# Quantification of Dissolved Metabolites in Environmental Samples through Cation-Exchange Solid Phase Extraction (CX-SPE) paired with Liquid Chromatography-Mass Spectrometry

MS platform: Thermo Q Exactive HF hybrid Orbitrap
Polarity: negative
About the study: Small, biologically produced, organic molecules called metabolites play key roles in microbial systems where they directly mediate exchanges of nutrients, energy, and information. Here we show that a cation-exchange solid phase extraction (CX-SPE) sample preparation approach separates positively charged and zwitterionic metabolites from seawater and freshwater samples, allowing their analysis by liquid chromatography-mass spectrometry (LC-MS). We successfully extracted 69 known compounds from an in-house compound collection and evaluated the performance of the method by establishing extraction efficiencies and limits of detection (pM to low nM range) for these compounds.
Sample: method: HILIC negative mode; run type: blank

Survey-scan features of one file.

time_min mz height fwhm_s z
4.25 189.078 2.1e5 17 -
4.25 144.056 2.1e5 23 -
4.25 172.062 2.0e5 18 -
4.25 161.083 1.8e5 7 -
4.25 162.078 1.8e5 8 -
4.25 161.046 1.7e5 9 -
4.25 202.073 1.6e5 17 -
4.25 216.089 1.2e5 19 -
4.25 200.094 1.1e5 25 -
4.25 183.067 1.0e5 19 -
4.25 188.094 9.7e4 7 -
4.25 151.062 9.1e4 6 -
4.25 228.089 8.4e4 16 -
4.25 204.089 8.4e4 20 -
4.25 239.105 7.8e4 20 -
4.25 174.067 7.6e4 22 -
4.25 243.100 7.5e4 21 -
4.25 122.071 6.9e4 13 -
4.25 255.100 6.3e4 8 -
4.25 211.074 6.3e4 32 -
4.25 176.057 6.1e4 27 -
4.25 200.057 5.7e4 76 -
4.25 218.105 5.3e4 20 -
4.25 223.073 5.2e4 8 -
4.25 242.105 4.8e4 27 -
4.25 178.073 4.7e4 24 -
4.25 139.062 4.1e4 14 -
4.25 61.010 3.8e4 6 -
4.25 222.970 3.5e4 24 -
4.27 124.051 2.7e5 7 -
4.27 89.013 1.5e5 31 -
4.27 184.062 1.4e5 19 -
4.27 119.060 1.3e5 21 -
4.27 158.046 9.9e4 8 -
4.27 158.072 8.1e4 11 -
4.27 137.046 7.5e4 24 -
4.27 193.073 6.5e4 25 -
4.27 233.155 6.1e4 8 -
4.27 230.105 5.4e4 25 -
4.27 159.030 4.8e4 31 -
4.27 149.083 4.5e4 19 -
4.27 93.018 3.9e4 20 -
4.27 97.003 3.6e4 21 -
4.29 211.912 8.0e4 9 -
4.29 212.236 7.3e4 8 -
4.29 471.944 5.5e4 43 -
4.29 149.054 4.3e4 14 -
4.29 122.024 4.0e4 22 -
4.30 61.017 2.2e5 8 -
4.30 212.017 7.9e4 72 -
4.30 207.050 4.0e4 14 -
4.30 211.063 3.8e4 9 -
4.30 257.116 3.5e4 22 -
4.32 61.001 2.2e5 7 -
4.32 215.010 7.1e4 51 -
4.32 248.080 3.8e4 18 -
4.33 123.019 8.0e4 21 -
4.33 182.047 4.2e4 17 -
4.35 131.043 4.9e4 25 -
4.35 147.019 4.1e4 57 -
4.35 151.070 3.7e4 10 -
4.35 155.946 3.5e4 17 -
4.37 96.044 4.0e4 14 -
4.38 212.134 6.0e4 17 -
4.38 176.046 4.5e4 12 -
4.38 220.084 4.4e4 12 -
4.38 241.085 4.1e4 7 -
4.38 96.019 3.8e4 10 -
4.41 90.009 2.8e5 12 -
4.41 111.055 2.3e5 12 -
4.41 93.008 2.1e5 13 -
4.41 69.008 2.1e5 8 -
4.41 76.987 1.7e5 8 -
4.41 76.003 9.0e4 5 -
4.41 212.017 7.4e4 69 -
4.41 155.035 5.3e4 29 -
4.41 172.070 4.9e4 20 -
4.41 174.954 4.8e4 88 -
4.41 181.052 3.6e4 9 -
4.43 108.019 1.7e5 8 -
4.43 94.004 5.5e4 20 -
4.43 112.051 4.9e4 16 -
4.43 93.020 3.7e4 17 -
4.44 124.051 2.8e5 10 -
4.44 135.030 9.1e4 20 -
4.44 140.985 4.6e4 27 -
4.44 382.207 3.4e4 8 -
4.46 78.966 1.9e5 150 -
4.46 165.077 1.1e5 9 -
4.46 61.027 7.9e4 43 -
4.46 92.032 7.6e4 31 -
4.46 201.089 6.4e4 58 -
4.46 121.059 5.4e4 37 -
4.46 189.089 4.4e4 10 -
4.46 223.073 3.8e4 10 -
4.46 203.057 3.7e4 13 -
4.46 215.068 3.7e4 35 -
4.46 126.066 3.5e4 10 -
4.46 254.104 3.5e4 31 -
4.46 164.057 3.4e4 8 -
4.47 285.271 5.0e4 107 -
4.47 251.105 3.5e4 15 -
4.47 127.075 3.5e4 33 -
4.51 126.904 9.1e4 8 -
4.52 210.071 3.7e4 14 -
4.54 206.163 8.4e4 99 -
4.54 227.070 6.1e4 18 -
4.54 166.014 3.6e4 11 -
4.57 269.249 3.9e4 15 -
4.58 273.077 6.6e4 10 -
4.58 125.899 6.1e4 20 -
4.58 62.984 6.0e4 7 -
4.58 328.925 4.3e4 68 -
4.58 157.086 4.3e4 43 -
4.58 158.016 3.4e4 15 -
4.60 235.954 1.7e5 12 -
4.60 63.991 9.5e4 10 -
4.60 379.138 3.8e4 35 -
4.60 251.032 3.6e4 8 -
4.62 116.024 1.8e5 15 -
4.62 119.060 1.3e5 5 -
4.62 237.089 7.5e4 28 -
4.62 189.089 5.1e4 12 -
4.62 158.054 4.1e4 13 -
4.63 313.932 7.1e4 15 -
4.63 257.940 4.0e4 9 -
4.65 119.946 4.4e4 27 -
4.66 261.097 1.7e5 27 -
4.66 103.039 6.0e4 23 -
4.66 212.131 6.0e4 5 -
4.68 95.984 4.4e4 7 -
4.70 61.017 2.8e5 7 -
4.70 212.236 4.9e4 7 -
4.70 112.039 4.4e4 13 -
4.71 178.081 2.8e5 17 -
4.73 212.134 5.2e4 8 -
4.73 148.070 4.8e4 36 -
4.73 94.004 3.5e4 10 -
4.74 122.035 2.5e5 10 -
4.74 135.097 2.5e5 18 -
4.74 177.078 2.0e5 9 -
4.74 390.176 9.0e4 17 -
4.74 79.029 8.3e4 15 -
4.74 121.059 6.9e4 7 -
4.74 176.057 4.5e4 8 -
4.74 146.046 4.4e4 18 -
4.74 197.083 4.4e4 6 -
4.74 187.073 3.9e4 13 -
4.74 223.073 3.8e4 11 -
4.76 156.056 1.2e5 7 -
4.76 142.040 8.5e4 6 -
4.76 227.068 7.9e4 37 -
4.76 164.065 6.8e4 8 -
4.76 191.057 5.8e4 7 -
4.76 149.083 5.7e4 8 -
4.76 243.100 5.6e4 6 -
4.76 300.980 5.5e4 8 -
4.76 176.094 5.5e4 23 -
4.76 265.157 5.3e4 75 -
4.76 136.103 4.8e4 12 -
4.76 178.062 4.7e4 34 -
4.76 229.084 4.5e4 8 -
4.76 205.073 4.2e4 8 -
4.76 242.105 3.7e4 8 -
4.76 252.101 3.6e4 18 -
4.76 241.085 3.6e4 18 -
4.76 170.046 3.6e4 8 -
4.76 74.961 3.4e4 12 -
4.77 78.918 3.4e4 20 -
4.79 180.090 2.6e5 18 -
4.79 61.001 2.3e5 7 -
4.79 159.030 5.7e4 5 -
4.79 139.062 4.7e4 5 -
4.81 149.076 4.3e4 20 -
4.81 379.138 4.1e4 52 -
4.82 129.091 9.1e4 185 -
4.82 212.130 5.4e4 5 -
4.84 181.096 7.5e4 17 -
4.84 94.962 4.0e4 19 -
4.87 218.105 4.6e4 30 -
4.92 227.105 7.0e4 13 -
4.92 95.028 3.8e4 16 -
4.92 254.104 3.5e4 18 -
4.92 107.060 3.4e4 9 -
4.93 123.019 6.2e4 22 -
4.95 210.059 2.6e5 21 1
4.95 97.040 1.9e5 11 -
4.95 172.062 1.8e5 20 -
4.95 190.073 1.2e5 19 -
4.95 172.121 9.1e4 17 -
4.95 170.082 5.3e4 157 -
4.95 159.030 4.8e4 5 -
4.95 139.031 4.6e4 24 -
4.95 117.019 4.1e4 22 -
4.95 197.083 3.9e4 7 -
4.95 231.100 3.8e4 13 -
4.96 138.066 2.7e5 18 -
4.96 108.056 2.4e5 13 -
4.96 96.056 2.4e5 20 -
4.96 198.078 1.9e5 13 -
4.96 67.029 1.8e5 20 -
4.96 125.035 1.3e5 16 -
4.96 160.062 1.1e5 17 -
4.96 79.029 1.1e5 5 -
4.96 135.056 1.1e5 23 -
4.96 94.040 1.0e5 10 -
4.96 104.024 1.0e5 10 -
4.96 146.035 9.8e4 20 -
4.96 226.010 7.9e4 8 -
4.96 93.020 7.5e4 6 -
4.96 95.060 6.1e4 28 -
4.96 96.044 5.2e4 10 -
4.96 94.004 5.1e4 16 -
4.96 125.071 4.4e4 18 -
4.96 126.030 4.3e4 16 -
4.96 158.054 4.3e4 9 -
4.96 215.105 4.0e4 8 -
4.96 137.071 4.0e4 28 -
4.96 165.041 3.7e4 9 -
4.96 132.020 3.5e4 6 -
4.98 99.019 2.3e5 18 -
4.98 108.019 1.9e5 8 -
4.98 69.008 1.6e5 8 -
4.98 76.987 1.1e5 9 -
4.98 76.003 5.7e4 4 -
4.98 101.035 4.4e4 15 -
4.98 183.004 3.8e4 11 -
4.98 99.044 3.8e4 16 -
4.98 172.142 3.7e4 11 -
4.98 115.014 3.4e4 7 -
4.99 108.039 6.9e4 20 -
4.99 61.028 4.7e4 4 -
4.99 103.029 3.5e4 12 -
5.01 61.018 2.3e5 4 -
5.01 211.912 8.5e4 17 -
5.01 94.931 3.9e4 22 -
5.01 215.068 3.8e4 19 -
5.03 212.133 8.0e4 17 -
5.03 212.236 7.5e4 18 -
5.03 151.062 7.4e4 16 -
5.03 200.173 6.8e4 92 -
5.03 158.126 6.0e4 37 -
5.03 229.084 5.9e4 11 -
5.03 471.943 5.1e4 23 -
5.03 328.156 5.0e4 7 -
5.03 112.014 4.1e4 52 -
5.03 162.030 4.1e4 25 -
5.03 228.205 3.9e4 41 -
5.03 175.098 3.4e4 16 -
5.04 269.103 4.1e4 16 -
5.04 382.207 4.0e4 6 -
5.06 61.036 7.9e4 25 -
5.06 144.975 4.4e4 23 -
5.06 300.980 4.1e4 12 -
5.06 260.130 4.0e4 8 -
5.06 225.077 3.9e4 14 -
5.06 140.985 3.6e4 18 -
5.07 141.000 1.4e5 49 -
5.09 211.074 5.7e4 30 -
5.09 119.048 4.8e4 5 -
5.10 146.072 2.4e5 21 -
5.10 135.067 1.9e5 21 -
5.10 161.083 1.9e5 6 -
5.10 162.078 1.8e5 7 -
5.10 184.062 1.4e5 20 -
5.10 183.067 1.3e5 18 -
5.10 161.046 1.3e5 6 -
5.10 210.078 1.3e5 22 -
5.10 216.089 1.2e5 6 -
5.10 165.078 1.0e5 16 -
5.10 158.047 9.6e4 19 -
5.10 117.045 7.9e4 26 -
5.10 146.046 6.9e4 11 -
5.10 215.093 4.9e4 10 -
5.10 159.030 4.9e4 7 -
5.10 189.089 4.9e4 4 -
5.10 155.035 4.8e4 22 -
5.10 172.070 4.6e4 33 -
5.10 199.062 4.5e4 19 -
5.10 240.089 3.8e4 15 -
5.10 264.101 3.6e4 8 -
5.12 165.041 3.5e4 17 -
5.12 74.961 3.4e4 12 -
5.13 66.009 2.5e5 5 -
5.13 94.029 1.1e5 30 -
5.13 227.105 6.8e4 6 -
5.13 255.100 5.6e4 41 -
5.13 176.057 4.8e4 18 -
5.13 205.073 4.7e4 19 -
5.13 134.046 4.6e4 25 -
5.13 154.061 3.9e4 7 -
5.13 164.057 3.6e4 4 -
5.15 94.040 8.3e4 21 -
5.15 179.057 5.8e4 19 -
5.15 187.073 5.7e4 19 -
5.15 112.039 5.1e4 20 -
5.15 134.054 4.4e4 19 -
5.17 166.014 3.5e4 11 -
5.18 61.116 1.7e5 16 -
5.18 211.276 7.3e4 18 -
5.18 93.000 5.3e4 13 -
5.18 111.008 3.4e4 25 -
5.21 208.043 4.1e4 20 -
5.23 143.071 5.4e4 7 -
5.23 257.240 4.3e4 9 -
5.24 61.017 1.8e5 19 -
5.24 136.862 4.9e4 13 -
5.24 179.093 4.4e4 16 -
5.24 125.071 4.4e4 9 -
5.24 134.894 4.0e4 74 -
5.26 109.941 4.1e4 33 -
5.26 421.170 3.6e4 32 -
5.28 212.131 7.6e4 15 -
5.28 176.082 6.5e4 9 -
5.28 78.918 5.1e4 13 -
5.28 137.071 4.1e4 28 -
5.28 135.970 3.6e4 29 -
5.28 269.103 3.5e4 10 -
5.32 147.031 4.5e4 11 -
5.34 79.956 2.0e5 59 -
5.34 147.056 3.5e4 10 -
5.35 122.035 1.7e5 6 -
5.35 61.998 8.1e4 18 -
5.35 176.094 4.7e4 8 -
5.35 300.980 4.4e4 9 -
5.35 252.100 4.3e4 24 -
5.35 61.003 4.0e4 8 -
5.35 199.062 3.7e4 12 -
5.35 146.046 3.6e4 16 -
5.37 61.027 7.3e4 25 -
5.40 382.207 3.7e4 8 -
5.40 225.077 3.5e4 6 -
5.42 326.188 5.2e4 57 -
5.42 157.086 3.9e4 31 -
5.42 328.925 3.9e4 23 -
5.43 101.023 7.2e4 75 -
5.43 166.014 3.5e4 24 -
5.45 233.155 7.1e4 17 -
5.45 94.962 3.7e4 46 -
5.45 119.946 3.6e4 8 -
5.48 381.204 1.3e5 287 -
5.48 339.200 1.1e5 136 -
5.48 288.058 5.9e4 56 -
5.48 139.937 4.7e4 102 -
5.48 260.130 4.5e4 43 -
5.51 88.039 3.6e4 15 -
5.53 212.134 6.2e4 17 -
5.56 108.019 2.1e5 10 -
5.56 161.046 1.3e5 24 -
5.56 137.046 7.9e4 12 -
5.56 109.051 7.9e4 13 -
5.56 140.046 7.0e4 13 -
5.56 178.073 5.3e4 7 -
5.58 175.062 2.8e5 10 -
5.58 146.072 2.5e5 11 -
5.58 135.056 1.1e5 7 -
5.58 158.072 7.9e4 5 -
5.58 226.074 4.0e4 12 -
5.59 203.093 8.5e4 12 -
5.59 243.100 7.9e4 14 -
5.59 108.039 7.6e4 32 -
5.59 178.062 7.4e4 10 -
5.59 201.089 7.2e4 12 -
5.59 199.062 6.0e4 26 -
5.59 265.157 5.1e4 54 -
5.59 188.082 5.1e4 9 -
5.59 137.054 4.6e4 21 -
5.59 147.056 4.6e4 11 -
5.59 251.105 4.0e4 17 -
5.59 139.061 3.5e4 14 -
5.59 94.931 3.4e4 16 -
5.61 94.997 3.5e4 14 -
5.62 134.071 1.8e5 11 -
5.62 227.064 5.2e4 45 -
5.62 61.010 4.5e4 20 -
5.62 80.024 4.0e4 8 -
5.62 162.030 3.9e4 9 -
5.62 97.003 3.6e4 9 -
5.62 125.071 3.5e4 16 -
5.64 61.001 2.9e5 6 -
5.64 212.019 7.7e4 19 -
5.64 93.018 3.5e4 7 -
5.64 189.089 3.5e4 7 -
5.65 473.284 7.9e4 37 -
5.65 226.181 3.7e4 42 -
5.67 93.008 2.7e5 6 -
5.67 198.078 2.4e5 6 -
5.67 144.056 2.2e5 11 -
5.67 173.083 2.0e5 12 -
5.67 156.056 1.0e5 14 -
5.67 152.046 8.8e4 11 -
5.67 76.987 8.5e4 9 -
5.67 120.019 8.2e4 12 -
5.67 191.057 7.7e4 15 -
5.67 176.094 5.7e4 9 -
5.67 66.017 4.3e4 11 -
5.69 172.062 2.7e5 11 -
5.69 149.046 2.3e5 11 -
5.69 116.024 2.3e5 11 -
5.69 116.934 2.1e5 117 -
